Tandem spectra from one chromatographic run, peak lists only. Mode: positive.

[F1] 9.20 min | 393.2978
149.0245	100
150.0291	11
154.0578	7
206.1159	8
233.1548	8
296.1962	7
351.1734	7
391.2102	9
391.2755	13
393.2999	12

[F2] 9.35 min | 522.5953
99.0791	6
102.0917	6
103.0521	6
113.1103	6
270.3095	8
384.4076	6
481.2822	29
482.2840	9
507.4153	7
522.5978	100

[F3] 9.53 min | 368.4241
72.9585	8
87.0418	8
184.8865	20
197.1003	9
199.9686	8
324.3246	13
325.2175	10
352.1258	8
366.3737	14
368.4238	100

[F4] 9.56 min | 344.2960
136.0886	9
176.0717	8
189.0923	10
210.1016	8
237.1202	8
242.1146	8
273.1639	16
279.1864	8
328.2602	20
344.2941	100

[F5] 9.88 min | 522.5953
80.9483	6
166.9063	5
184.8884	8
227.0330	5
270.1539	13
270.3138	8
319.1784	5
385.1856	7
457.2349	4
522.5955	100

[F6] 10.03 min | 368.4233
83.0835	5
164.9218	5
171.1189	5
190.9064	5
217.1211	5
226.2101	5
240.1760	5
244.1605	5
366.2957	5
368.4249	100

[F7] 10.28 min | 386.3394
142.9971	9
149.1306	9
163.1489	10
184.8871	9
221.0020	10
296.3377	9
339.1870	10
340.1982	10
370.3116	10
386.3383	100

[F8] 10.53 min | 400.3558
90.9766	6
100.0751	5
104.9904	6
283.2630	11
311.2961	6
315.2346	6
343.2302	7
345.2276	8
380.3178	6
400.3563	100

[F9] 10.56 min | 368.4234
123.1202	6
158.9870	6
172.1221	5
184.8884	6
233.0726	7
324.3223	8
325.2032	11
325.3341	8
327.2322	7
368.4247	100

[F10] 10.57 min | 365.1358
105.0659	93
158.9655	86
178.8845	92
184.8917	100
226.9542	99
229.0416	85
231.0936	97
243.0995	80
251.0846	86
363.1611	82

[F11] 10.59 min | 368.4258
85.1053	8
89.0153	6
148.1226	6
162.9951	8
184.8872	7
231.0982	7
233.0800	8
324.3253	7
325.2155	6
368.4244	100

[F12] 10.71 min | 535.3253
163.0007	18
256.0692	13
343.2246	13
391.2906	15
401.2607	14
427.8195	13
532.4073	28
533.3274	16
533.4128	14
535.3230	100

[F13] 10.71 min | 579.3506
90.9804	16
205.0837	13
258.2177	12
295.1021	12
343.2448	14
371.1570	13
373.2327	21
411.9618	12
577.3746	16
579.3480	100

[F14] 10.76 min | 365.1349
90.9746	100
93.0916	73
104.0434	69
161.1272	72
163.0000	70
219.1353	72
236.9734	71
251.0832	85
317.2459	70
365.1389	89

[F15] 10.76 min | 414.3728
90.9765	9
119.0905	10
258.1793	8
276.1125	8
283.2503	8
299.1915	11
347.1857	9
396.4232	8
411.4718	16
414.3709	100

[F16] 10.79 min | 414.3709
91.0544	11
278.2068	11
323.1048	11
339.1873	13
345.2359	19
346.1904	11
398.3466	12
412.2203	17
412.4235	11
414.3720	100

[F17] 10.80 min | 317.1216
146.0756	12
147.0831	15
149.1406	12
156.0754	12
162.9977	11
177.0654	11
296.1929	11
315.1526	12
315.1840	17
317.1209	100

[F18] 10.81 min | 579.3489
146.9202	11
169.0477	10
175.9536	9
206.9936	9
309.1513	9
332.0495	10
387.1574	9
433.2980	9
577.3999	12
579.3477	100

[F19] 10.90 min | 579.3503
90.9773	16
243.8875	13
328.2253	22
371.1709	15
428.7372	16
443.3170	14
576.8909	14
577.2649	13
577.3557	18
579.3474	100

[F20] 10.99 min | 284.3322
115.9609	26
134.0994	20
192.8705	23
194.8686	27
210.8836	31
228.8896	31
233.8999	24
235.8970	24
240.2651	28
284.3317	100

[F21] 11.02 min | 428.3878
158.9630	15
223.0134	8
311.2913	10
337.1728	7
341.0826	7
350.0030	7
357.1839	8
359.2122	7
385.1743	7
428.3871	100

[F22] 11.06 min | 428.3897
144.0905	7
155.0389	8
158.9636	7
246.1810	7
264.0969	6
294.9393	6
311.2878	13
315.1747	7
412.3462	6
428.3866	100

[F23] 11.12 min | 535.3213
158.9624	13
284.3223	11
295.1467	11
301.1813	13
325.2237	13
335.1902	11
371.1812	14
401.1478	12
533.4018	13
535.3252	100

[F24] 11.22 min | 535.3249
85.0302	14
90.9767	13
225.2397	14
239.2438	12
248.9869	12
308.9415	12
354.2448	11
532.3932	12
533.3500	11
535.3232	100

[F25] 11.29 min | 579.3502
139.0759	9
164.1418	9
167.1172	9
214.1119	9
327.2264	23
327.2777	12
373.2371	10
446.1537	11
464.3708	9
579.3478	100

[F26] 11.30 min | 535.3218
121.0665	11
158.9646	14
163.0002	17
199.0614	16
233.0740	18
267.1783	11
301.2065	15
367.3129	10
449.9282	11
535.3264	100

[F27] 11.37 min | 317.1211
107.0498	17
131.0870	20
133.9301	16
135.9220	15
198.0171	19
245.1279	17
249.0684	17
258.2755	15
315.1934	21
317.1182	100

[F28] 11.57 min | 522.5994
148.9902	13
184.9806	17
238.1353	14
270.1538	14
363.9985	14
385.2680	24
411.2045	15
519.3198	16
519.4412	14
522.5982	100

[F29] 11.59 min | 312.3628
83.0203	14
91.0546	16
119.0539	13
131.0098	14
133.9317	17
133.9708	13
142.9404	14
253.1926	13
310.2466	14
312.3619	100

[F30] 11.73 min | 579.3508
135.1165	15
230.9379	15
247.0551	16
327.2253	16
328.2260	16
343.2560	15
373.2389	20
449.3016	17
577.3978	16
579.3466	100

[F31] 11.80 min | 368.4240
111.0607	7
162.9955	13
176.0195	7
182.1111	11
193.1189	6
199.9720	8
229.0360	6
324.3264	15
351.2954	8
368.4257	100

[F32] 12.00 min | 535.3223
90.9793	10
113.1336	9
162.9982	8
185.0439	8
232.0932	9
255.0577	9
301.2076	8
357.0072	8
449.2321	9
535.3225	100

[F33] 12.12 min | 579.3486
280.2040	16
327.2278	24
328.2299	21
373.2311	17
425.2083	13
443.3087	15
576.4095	19
577.3336	16
577.3673	13
579.3520	100

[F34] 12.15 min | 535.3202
119.0102	13
162.9973	14
275.0630	14
307.8237	12
364.9347	12
401.2426	11
459.8016	13
470.2271	13
516.1824	12
535.3210	100

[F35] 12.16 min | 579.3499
81.0735	17
111.0080	27
139.0381	23
184.8843	19
307.1440	18
327.2243	22
331.1292	16
576.4177	16
577.3649	27
579.3532	100

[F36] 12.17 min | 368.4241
72.0782	7
132.9920	7
161.0642	8
184.8845	10
239.1052	7
265.1801	7
324.3319	9
325.3312	19
327.2264	10
368.4252	100

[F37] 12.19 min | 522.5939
148.9815	9
220.9987	11
254.9318	10
270.1530	12
332.1903	10
387.2665	14
437.1918	10
438.4231	9
452.5290	11
522.5975	100

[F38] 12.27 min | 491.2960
90.9803	22
121.1013	19
129.9580	16
132.1564	16
139.0477	18
196.0022	17
251.1238	16
357.1461	25
489.2987	48
491.2961	100

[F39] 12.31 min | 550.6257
90.9786	10
133.9867	11
221.0082	8
230.9833	8
255.0518	8
313.1381	10
325.2110	12
439.1355	10
508.2245	10
550.6281	100

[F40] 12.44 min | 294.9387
115.9643	100
117.9600	50
133.9749	14
135.9704	11
148.9679	9
158.9652	13
229.9620	13
247.1767	9
247.9651	12
281.0830	9

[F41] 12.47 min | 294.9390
90.9766	11
115.9641	100
116.9715	10
117.9592	49
119.9229	11
133.9749	15
135.9693	18
169.1018	11
229.9546	12
254.2866	15

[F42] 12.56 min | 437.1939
134.9964	12
163.0026	12
215.8985	12
255.0680	22
325.2486	13
328.2311	14
371.1576	23
373.2359	14
435.3160	22
437.1940	100

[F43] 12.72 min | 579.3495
90.9728	13
193.0440	11
221.1322	11
307.1478	12
323.1475	13
343.2212	11
373.2350	17
443.3151	17
577.3332	12
579.3475	100

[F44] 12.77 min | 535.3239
135.0033	22
167.0708	13
184.9784	13
193.0191	13
301.2091	14
340.8624	13
354.2407	13
366.0411	13
382.9634	13
535.3209	100

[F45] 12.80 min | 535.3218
90.9783	13
101.0977	10
181.1967	11
254.1064	11
271.3234	11
401.2581	11
440.8188	11
465.2265	10
533.3538	11
535.3209	100

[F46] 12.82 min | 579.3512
90.9804	15
91.0524	14
316.0432	12
327.2240	20
371.2203	13
373.1494	12
378.0771	12
576.8925	16
577.3979	15
579.3525	100

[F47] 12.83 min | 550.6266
168.0718	10
251.0203	11
255.0902	11
298.3481	11
346.0754	10
387.1411	11
417.2211	11
417.2481	11
546.8365	11
550.6246	100

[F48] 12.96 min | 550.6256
158.9657	14
185.8992	11
220.9982	14
299.1210	11
393.1719	12
420.2865	15
459.1665	11
502.2758	11
547.3981	12
550.6234	100

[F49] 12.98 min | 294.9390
115.9637	100
117.9589	85
118.0622	15
118.9597	21
128.9650	14
211.9495	19
229.9555	22
231.9487	16
233.0997	16
279.1698	19

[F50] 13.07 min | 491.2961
148.9878	15
191.0251	16
221.0041	25
243.0969	15
297.1759	16
320.0680	14
357.2128	21
447.3434	14
488.3271	15
491.2993	100

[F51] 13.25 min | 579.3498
214.0099	9
233.0816	9
319.2249	9
344.2253	11
350.1779	11
373.2343	13
443.3026	15
495.0497	9
535.4512	9
579.3436	100

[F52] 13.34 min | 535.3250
111.0421	14
140.0452	19
200.0173	14
231.0566	14
270.2390	14
298.0921	15
371.1645	18
422.2841	14
532.2975	16
535.3253	100

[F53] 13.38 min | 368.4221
83.0510	15
100.1089	10
144.9938	14
181.0099	10
233.0777	11
268.2742	10
278.0187	11
324.3274	22
366.1552	12
368.4223	100

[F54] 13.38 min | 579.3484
97.0261	9
249.0118	7
251.2283	8
277.0914	8
327.2229	10
327.3026	9
348.9402	8
373.2296	8
577.3746	9
579.3496	100

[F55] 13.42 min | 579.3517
90.9794	13
284.1248	13
327.2287	24
373.2341	15
387.1340	14
407.2110	15
447.3011	17
513.3944	19
577.3886	14
579.3508	100

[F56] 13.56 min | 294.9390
115.9642	85
117.9594	100
119.9569	18
135.9729	21
172.1045	11
175.1130	11
187.9952	14
188.1233	10
195.0961	11
201.0469	11

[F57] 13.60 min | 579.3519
90.9900	10
163.0029	8
184.9794	8
222.9871	8
232.9972	8
316.9705	8
327.2302	14
407.2633	8
493.2496	12
579.3482	100

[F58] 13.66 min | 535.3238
129.0553	15
202.9992	14
203.0618	14
299.1109	15
301.2062	19
329.2112	17
333.1763	14
421.0779	15
445.2548	15
535.3252	100

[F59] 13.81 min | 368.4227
185.8948	12
191.1125	10
203.1862	12
215.0667	10
239.0435	12
257.2314	11
280.1471	11
324.3230	11
325.2099	20
368.4261	100

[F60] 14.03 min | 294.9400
90.9773	45
107.0611	22
158.9655	41
172.0880	100
173.0905	24
213.1136	40
237.1206	17
254.1420	54
254.2868	15
255.1484	28

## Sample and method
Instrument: maXis
This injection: method: C18 reverse phase, positive ESI LC-MS/MS; run type: blank
